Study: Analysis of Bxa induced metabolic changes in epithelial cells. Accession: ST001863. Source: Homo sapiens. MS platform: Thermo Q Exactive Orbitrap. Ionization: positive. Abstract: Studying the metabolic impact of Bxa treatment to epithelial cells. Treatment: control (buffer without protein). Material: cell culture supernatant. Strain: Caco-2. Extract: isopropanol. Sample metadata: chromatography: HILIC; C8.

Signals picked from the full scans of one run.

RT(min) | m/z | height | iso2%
6.96 | 610.175 | 7.8e4 | -
6.98 | 174.136 | 8.5e4 | -
6.98 | 182.088 | 2.4e4 | -
6.98 | 497.089 | 1.5e5 | 4
6.98 | 158.154 | 3.2e4 | -
6.98 | 690.116 | 2.1e4 | 38
6.99 | 196.170 | 1.9e5 | -
6.99 | 134.060 | 6.2e4 | -
6.99 | 700.145 | 2.0e4 | -
6.99 | 267.145 | 1.3e5 | -
6.99 | 365.278 | 7.8e4 | -
6.99 | 130.086 | 2.5e4 | -
6.99 | 146.081 | 2.4e4 | -
6.99 | 505.015 | 2.2e4 | -
7.00 | 124.087 | 1.7e5 | -
7.00 | 102.128 | 1.3e5 | -
7.00 | 294.033 | 7.0e4 | -
7.00 | 174.149 | 4.9e4 | -
7.00 | 507.012 | 3.3e4 | 55
7.00 | 413.106 | 3.0e4 | -
7.00 | 481.094 | 2.3e4 | -
7.00 | 565.076 | 1.9e4 | -
7.01 | 343.296 | 5.8e4 | -
7.01 | 172.085 | 4.0e4 | -
7.01 | 157.097 | 2.9e4 | -
7.01 | 438.379 | 2.5e4 | -
7.01 | 526.432 | 2.4e4 | -
7.01 | 570.458 | 2.0e4 | -
7.01 | 203.081 | 1.2e5 | -
7.01 | 362.020 | 1.1e5 | -
7.02 | 134.060 | 7.3e4 | -
7.02 | 153.074 | 4.4e4 | -
7.02 | 196.170 | 2.0e5 | -
7.02 | 316.321 | 1.7e5 | -
7.02 | 163.133 | 9.4e4 | -
7.02 | 158.027 | 7.5e4 | -
7.02 | 118.086 | 5.3e4 | -
7.02 | 262.180 | 4.0e4 | -
7.02 | 346.025 | 2.5e4 | -
7.03 | 74.096 | 2.0e5 | -
7.03 | 296.046 | 7.4e4 | -
7.03 | 608.386 | 4.6e4 | 10
7.03 | 330.301 | 3.6e4 | -
7.03 | 167.154 | 2.2e4 | -
7.03 | 226.952 | 1.1e5 | -
7.03 | 144.982 | 1.1e5 | -
7.03 | 158.964 | 2.7e4 | -
7.03 | 141.000 | 2.6e4 | -
7.03 | 165.113 | 2.1e4 | -
7.03 | 128.107 | 2.1e4 | -
7.04 | 150.128 | 1.7e5 | -
7.04 | 170.086 | 4.4e4 | -
7.04 | 250.178 | 3.6e4 | -
7.04 | 111.055 | 2.2e4 | -
7.04 | 83.060 | 2.0e4 | -
7.05 | 170.087 | 2.5e4 | -
7.06 | 210.050 | 7.4e4 | -
7.06 | 447.110 | 2.0e4 | -
7.06 | 380.028 | 1.9e4 | -
7.06 | 379.122 | 2.6e4 | -
7.06 | 363.127 | 2.3e4 | -
7.07 | 465.118 | 6.2e4 | -
7.07 | 454.111 | 5.3e4 | 10
7.07 | 533.105 | 2.7e4 | -
7.07 | 312.041 | 2.0e5 | -
7.07 | 618.194 | 2.8e4 | -
7.08 | 244.053 | 7.3e4 | -
7.08 | 177.069 | 4.5e4 | -
7.08 | 550.207 | 4.5e4 | -
7.09 | 397.130 | 6.4e4 | -
7.10 | 205.068 | 2.6e4 | -
7.10 | 203.053 | 2.4e4 | -
7.10 | 482.219 | 2.4e4 | -
7.10 | 367.122 | 2.3e4 | 18
7.10 | 329.143 | 1.8e5 | -
7.10 | 150.058 | 6.5e4 | -
7.10 | 154.084 | 1.9e4 | -
7.12 | 406.132 | 2.2e4 | -
7.12 | 799.669 | 1.1e5 | -
7.13 | 237.087 | 2.8e4 | -
7.13 | 797.653 | 2.3e4 | -
7.13 | 761.653 | 2.1e4 | -
7.13 | 192.159 | 4.0e4 | -
7.14 | 151.062 | 1.8e5 | -
7.14 | 773.654 | 5.7e4 | 12
7.14 | 783.637 | 3.7e4 | -
7.14 | 483.074 | 3.6e4 | -
7.14 | 302.197 | 1.9e4 | -
7.15 | 134.060 | 2.6e4 | -
7.16 | 135.027 | 9.7e4 | -
7.16 | 397.079 | 2.0e4 | -
7.17 | 759.638 | 1.2e5 | -
7.17 | 536.089 | 6.3e4 | 15
7.17 | 781.620 | 3.7e4 | -
7.17 | 530.072 | 2.2e4 | -
7.18 | 433.043 | 1.8e5 | 9
7.18 | 329.997 | 1.7e5 | 4
7.18 | 262.010 | 1.4e5 | 5
7.18 | 604.076 | 6.2e4 | 13
7.18 | 501.031 | 4.9e4 | -
